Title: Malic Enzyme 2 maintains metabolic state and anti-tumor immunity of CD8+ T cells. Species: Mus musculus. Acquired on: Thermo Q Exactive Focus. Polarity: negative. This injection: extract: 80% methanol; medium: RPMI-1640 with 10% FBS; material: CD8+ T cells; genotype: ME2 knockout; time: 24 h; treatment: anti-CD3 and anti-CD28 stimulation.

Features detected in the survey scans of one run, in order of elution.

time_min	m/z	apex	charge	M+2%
17.05	76.970	1.4e6	-	-
17.05	154.948	6.4e5	-	-
17.05	129.056	3.7e5	-	-
17.08	121.030	9.9e5	-	-
17.10	216.997	1.3e5	-	-
17.13	115.040	6.9e5	-	-
17.16	88.041	1.4e5	-	-
17.20	76.970	1.4e6	-	-
17.20	133.014	9.4e5	-	-
17.22	146.966	8.1e5	-	-
17.28	146.966	7.9e5	-	-
17.28	115.040	7.0e5	-	-
17.28	132.982	6.8e5	-	-
17.28	138.020	4.7e5	-	-
17.30	174.947	3.8e5	-	-
17.33	216.997	1.8e5	-	-
17.34	121.030	9.5e5	-	-
17.34	154.948	7.9e5	-	-
17.34	171.103	5.9e5	-	-
17.36	115.040	7.1e5	-	-
17.37	99.007	6.4e5	-	-
17.40	279.923	1.8e5	-	-
17.42	176.936	1.1e6	-	-
17.42	146.966	8.3e5	-	-
17.43	78.959	1.8e6	-	-
17.45	178.984	1.6e5	-	-
17.45	216.997	1.4e5	-	-
17.46	121.030	8.6e5	-	-
17.48	173.958	2.4e5	-	-
17.49	78.959	1.8e6	-	-
17.52	121.030	9.6e5	-	-
17.54	154.948	8.2e5	-	-
17.54	178.984	2.3e5	-	-
17.55	76.970	1.6e6	-	-
17.55	133.014	9.5e5	-	-
17.57	75.009	4.8e5	-	-
17.58	121.030	9.2e5	-	-
17.58	145.098	8.4e5	-	-
17.58	178.060	4.8e5	1	-
17.58	174.102	2.1e5	-	-
17.58	279.923	1.9e5	-	-
17.58	271.073	1.7e5	-	-
17.58	277.090	1.5e5	-	-
17.60	196.995	1.4e6	-	-
17.60	176.936	1.2e6	-	-
17.60	255.108	8.5e5	1	-
17.60	293.064	2.8e5	-	-
17.60	331.094	2.5e5	-	-
17.60	301.051	2.0e5	-	-
17.60	258.082	1.8e5	-	-
17.60	369.199	1.6e5	-	-
17.61	195.087	5.8e5	1	-
17.61	156.078	3.9e5	-	-
17.63	78.959	1.8e6	-	-
17.63	166.984	5.2e5	-	-
17.63	235.079	2.5e5	-	-
17.64	176.984	7.7e5	-	-
17.64	106.041	6.4e5	-	-
17.66	145.098	1.8e6	1	-
17.67	83.025	7.6e5	-	-
17.67	178.984	2.0e5	-	-
17.69	133.014	9.0e5	-	-
17.69	157.124	4.6e5	-	-
17.69	179.038	3.2e5	-	-
17.72	154.948	8.5e5	-	-
17.72	73.030	7.0e5	-	-
17.72	227.102	2.7e5	-	-
17.74	115.040	6.5e5	-	-
17.74	279.922	2.0e5	-	-
17.74	173.107	1.4e5	-	-
17.75	121.030	9.7e5	-	-
17.77	78.959	1.7e6	-	-
17.78	115.040	7.0e5	-	-
17.81	121.030	9.1e5	-	-
17.83	106.041	6.1e5	-	-
17.87	171.103	5.3e5	-	-
17.90	106.041	8.6e5	-	-
17.90	83.025	7.7e5	-	-
17.90	109.041	2.4e5	-	-
17.90	216.998	1.8e5	-	-
17.92	121.030	1.0e6	-	-
17.92	154.948	8.3e5	-	-
17.93	178.973	3.4e5	-	-
17.98	154.948	8.0e5	-	-
17.98	133.014	7.8e5	-	-
17.98	146.966	7.7e5	-	-
18.01	202.988	1.1e6	-	-
18.01	115.040	7.2e5	-	-
18.01	179.038	2.8e5	-	-
18.05	138.020	4.9e5	-	-
18.08	176.984	6.5e5	-	-
18.15	76.970	1.6e6	-	-
18.16	78.959	1.5e6	-	-
18.16	154.948	7.9e5	-	-
18.16	132.982	5.9e5	-	-
18.18	146.966	8.1e5	-	-
18.19	155.002	6.7e5	-	-
18.19	95.980	4.1e5	-	-
18.21	121.030	9.9e5	-	-
18.22	179.038	2.5e5	-	-
